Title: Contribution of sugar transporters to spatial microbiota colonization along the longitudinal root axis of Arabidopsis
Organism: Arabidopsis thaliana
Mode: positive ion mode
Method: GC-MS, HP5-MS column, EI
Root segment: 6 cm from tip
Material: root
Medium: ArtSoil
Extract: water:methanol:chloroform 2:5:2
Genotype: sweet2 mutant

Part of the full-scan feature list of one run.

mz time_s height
130.0 920 3.5e3
170.0 920 3.1e3
101.0 920 2.9e3
161.0 920 2.1e3
119.0 920 1.9e3
118.0 920 1.8e3
171.0 920 1.7e3
158.0 920 1.6e3
361.2 920 1.3e4
133.0 920 1.1e4
117.0 920 9.0e3
231.1 920 6.2e3
243.1 920 6.1e3
305.1 920 5.9e3
203.1 920 5.5e3
271.1 920 4.4e3
143.0 920 4.1e3
435.2 920 3.8e3
291.1 920 3.7e3
89.0 920 3.2e3
345.1 920 2.9e3
317.1 920 2.9e3
229.1 920 2.7e3
72.0 920 2.6e3
175.0 920 2.2e3
116.0 920 2.1e3
145.0 920 2.0e3
233.1 920 1.9e3
230.1 920 1.9e3
160.0 920 1.7e3
113.0 920 1.6e3
307.1 920 1.6e3
247.0 920 1.6e3
215.0 920 1.6e3
242.1 920 1.5e3
331.1 920 2.6e3
245.1 920 2.4e3
306.1 920 2.3e3
163.0 920 2.1e3
232.1 920 1.9e3
142.0 920 1.6e3
291.1 923 2.7e3
201.1 926 2.7e3
423.2 926 2.0e3
237.1 926 6.1e3
175.1 926 3.0e3
348.2 926 2.5e3
161.0 926 2.3e3
203.1 926 2.0e3
277.0 926 1.7e3
279.1 926 1.7e3
333.2 927 2.7e3
382.1 927 1.8e3
193.0 927 1.6e3
210.9 928 1.7e3
332.1 929 1.7e3
447.1 929 2.4e3
411.1 930 1.6e3
230.0 931 1.7e3
116.0 932 7.0e3
161.0 932 3.8e3
117.0 932 1.4e4
101.0 932 3.1e3
361.1 932 2.3e3
286.2 932 7.6e3
102.0 933 1.8e3
279.1 933 1.8e3
160.0 933 1.6e3
143.0 933 4.6e3
278.1 933 2.8e3
103.1 933 1.4e4
189.0 933 9.9e3
307.1 933 9.3e3
277.1 933 8.6e3
204.1 933 7.7e3
359.1 933 7.3e3
334.1 933 7.1e3
129.0 933 6.5e3
191.0 933 5.9e3
157.0 933 5.5e3
435.2 933 5.2e3
331.1 933 5.1e3
229.1 933 4.8e3
335.1 933 3.6e3
291.1 933 3.3e3
190.0 933 2.6e3
345.1 933 2.6e3
104.0 933 2.4e3
433.2 933 6.7e3
245.1 933 2.5e3
220.0 933 2.3e3
423.1 934 1.8e3
297.1 935 2.4e3
222.0 935 1.7e3
221.1 935 5.7e3
295.1 935 2.4e3
270.2 935 2.4e3
281.0 935 2.7e3
140.0 936 3.4e3
246.0 937 2.4e3
290.0 937 1.6e3
61.0 938 9.8e3
85.1 938 8.5e3
109.1 938 8.3e3
107.0 938 4.7e3
87.0 938 3.8e3
123.0 938 2.9e3
153.1 938 2.6e3
139.0 938 2.3e3
88.0 938 2.0e3
90.0 938 1.8e3
168.1 938 1.8e3
67.1 938 1.4e4
229.1 938 1.4e4
134.0 938 1.3e4
111.1 938 1.2e4
171.1 938 1.2e4
72.1 938 1.2e4
257.1 938 1.1e4
84.1 938 1.1e4
105.0 938 1.1e4
71.1 938 1.0e4
89.0 938 8.6e3
299.2 938 8.6e3
227.1 938 8.3e3
99.1 938 7.9e3
188.1 938 7.4e3
215.1 938 7.2e3
70.1 938 6.9e3
173.1 938 6.8e3
112.1 938 6.4e3
213.1 938 6.1e3
135.1 938 5.8e3
93.0 938 5.8e3
241.1 938 5.8e3
157.0 938 5.5e3
283.2 938 5.5e3
199.1 938 5.2e3
195.1 938 4.6e3
174.1 938 4.5e3
115.0 938 4.4e3
121.1 938 4.4e3
96.1 938 4.3e3
154.1 938 4.1e3
125.1 938 4.1e3
82.1 938 4.1e3
126.0 938 4.0e3
327.2 938 3.9e3
91.0 938 3.7e3
113.1 938 3.7e3
216.1 938 3.6e3
68.1 938 3.6e3
86.0 938 3.4e3
172.1 938 3.2e3
182.1 938 2.7e3
311.2 938 2.7e3
209.1 938 2.1e3
167.0 938 1.8e3
101.0 938 5.6e3
258.2 938 3.7e3
255.1 938 3.4e3
110.0 938 2.1e3
106.0 938 2.0e3
163.0 938 1.9e3
141.1 938 1.8e3
181.0 938 1.8e3
361.1 938 6.6e3
169.0 938 2.8e3
155.0 938 2.4e3
259.0 938 1.6e3
238.2 942 4.2e3
169.1 942 3.4e3
155.1 942 1.8e3
282.2 942 9.7e3
320.1 942 1.7e3
292.1 942 4.7e3
334.1 942 2.1e3
293.1 942 1.7e3
333.1 943 5.5e3
305.1 943 5.4e3
307.1 943 1.9e3
201.1 944 2.4e3
204.1 944 1.3e4
234.0 944 7.1e3
205.1 944 5.3e3
264.1 944 3.7e3
206.0 944 3.7e3
249.0 944 1.6e3
220.1 944 3.3e3
319.1 945 4.5e3
232.0 947 1.5e3
143.0 948 2.6e3
144.0 948 2.2e3
128.0 952 1.8e3
221.0 953 4.1e3
156.0 953 2.8e3
354.1 953 1.9e3
333.1 955 3.1e3
359.1 956 4.0e3
101.0 956 3.2e3
244.0 956 2.4e3
173.0 956 2.3e3
188.1 956 2.1e3
189.1 956 1.3e4
116.0 956 2.5e3
172.0 957 1.6e3
100.0 957 7.6e3
374.1 957 3.6e3
202.0 960 3.3e3
84.0 960 2.0e3
130.0 960 3.3e3
186.0 960 2.9e3
158.0 960 2.3e3
171.0 960 2.3e3
232.1 960 1.9e3
129.0 960 9.0e3
227.0 960 4.9e3
257.1 960 3.0e3
115.0 960 2.1e3
102.0 960 1.8e3
213.0 960 1.8e3
128.0 960 1.6e3
142.0 960 1.5e3
233.0 960 2.4e3
187.0 962 2.4e3
308.1 963 6.8e3
219.1 963 6.1e3
146.0 963 2.6e3
437.2 964 3.1e3
277.1 965 2.0e3
307.1 965 4.3e3
323.1 965 2.4e3
205.1 965 1.3e4
322.1 965 6.1e3
306.1 965 2.4e3
319.2 966 8.7e3
262.0 966 2.6e3
103.0 966 1.2e4
331.1 966 3.9e3
119.0 966 2.2e3
206.0 966 3.3e3
91.0 966 2.6e3
221.0 966 2.6e3
229.0 966 2.3e3
203.0 966 2.0e3
117.0 966 6.7e3
305.1 966 3.3e3
157.0 966 2.8e3
249.0 966 2.4e3
332.1 966 2.1e3
191.1 966 6.8e3
169.0 966 6.3e3
243.1 966 6.1e3
271.1 966 6.0e3
143.0 966 2.4e3
245.0 966 1.9e3
163.0 966 1.9e3
231.0 966 3.0e3
220.0 966 2.3e3
456.2 974 4.0e3
189.0 974 3.1e3
175.0 974 2.1e3
157.0 974 2.0e3
133.0 975 1.3e4
103.0 975 9.4e3
367.2 975 9.0e3
433.2 975 8.9e3
205.1 975 5.7e3
441.2 975 4.9e3
321.1 975 4.4e3
293.1 975 3.9e3
243.1 975 2.5e3
382.1 975 2.2e3
206.0 975 2.2e3
230.0 975 2.0e3
203.0 975 1.8e3
129.0 975 1.2e4
320.1 975 1.0e4
432.2 975 9.9e3
221.1 975 8.8e3
291.1 975 6.8e3
393.2 975 5.4e3
507.3 975 3.6e3
143.0 975 3.0e3
292.1 975 2.4e3
190.0 975 2.2e3
508.2 975 2.1e3
177.0 975 2.0e3
419.1 975 1.9e3
343.1 975 2.4e3
161.0 975 1.7e3
304.0 975 1.6e3
355.1 976 6.8e3
281.0 976 4.7e3
233.1 976 2.3e3
232.1 976 8.2e3
358.1 977 4.4e3
131.0 977 1.2e4
341.1 977 1.9e3
117.0 982 5.1e3
327.2 982 4.7e3
145.0 982 1.8e3
132.0 982 2.7e3
361.1 984 1.6e3
157.0 986 2.7e3
205.1 986 9.7e3
103.0 986 5.3e3
129.0 986 2.5e3
218.0 986 2.0e3
83.0 986 1.9e3
114.0 986 1.5e3
217.1 986 7.1e3
229.0 986 2.2e3
262.0 986 2.0e3
97.0 986 1.7e3
327.3 987 1.1e4
89.0 987 1.9e3
357.1 988 2.9e3
299.0 989 1.9e3
290.1 989 3.6e3
316.1 990 3.8e3
204.0 993 3.4e3
126.0 996 4.1e3
139.1 996 3.4e3
97.1 996 2.9e3
229.1 996 2.2e3
157.1 996 7.3e3
155.0 996 3.6e3
83.0 996 2.0e3
111.0 996 1.9e3
320.1 996 2.4e3
319.1 998 8.3e3
205.1 998 5.1e3
217.1 998 3.2e3
321.1 999 1.6e3
221.0 1001 3.5e3
143.0 1002 1.7e3
108.0 1002 1.6e3
155.1 1002 4.3e3
83.0 1002 2.7e3
96.0 1002 1.8e3
125.0 1002 1.7e3
113.0 1002 1.7e3
157.1 1002 9.3e3
126.1 1002 6.6e3
139.1 1002 4.6e3
97.1 1002 3.8e3
201.1 1002 1.7e3
247.1 1002 1.7e3
229.1 1002 3.2e3
111.0 1002 3.2e3
231.0 1002 1.6e3
215.1 1002 1.6e3
218.0 1005 2.0e3
66.1 1007 3.5e3
221.0 1007 1.9e3
157.1 1012 7.4e3
96.1 1012 5.4e3
155.1 1012 3.5e3
139.0 1012 3.3e3
229.2 1012 2.8e3
111.0 1012 2.4e3
124.1 1012 1.7e3
201.1 1012 1.6e3
409.0 1012 1.6e3
337.2 1012 1.0e4
81.0 1012 7.3e3
262.2 1012 5.3e3
109.1 1012 4.3e3
97.0 1012 4.3e3
135.1 1012 4.2e3
83.1 1012 4.0e3
150.1 1012 3.8e3
82.1 1012 3.8e3
121.0 1012 3.5e3
178.1 1012 3.2e3
123.0 1012 2.8e3
68.0 1012 2.7e3
136.0 1012 2.6e3
108.0 1012 2.1e3
220.2 1012 1.7e3
67.0 1012 7.4e3
110.0 1012 2.7e3
164.1 1012 2.1e3
122.0 1012 1.7e3
146.0 1012 1.6e3
145.0 1013 5.0e3
340.2 1013 3.5e3
132.0 1013 3.2e3
185.0 1013 2.6e3
84.0 1013 2.4e3
199.0 1013 2.2e3
180.1 1013 1.6e3
117.0 1014 1.1e4
339.2 1014 1.1e4
129.0 1014 9.1e3
222.1 1014 2.5e3
98.0 1014 2.5e3
264.2 1014 2.1e3
243.0 1014 2.7e3
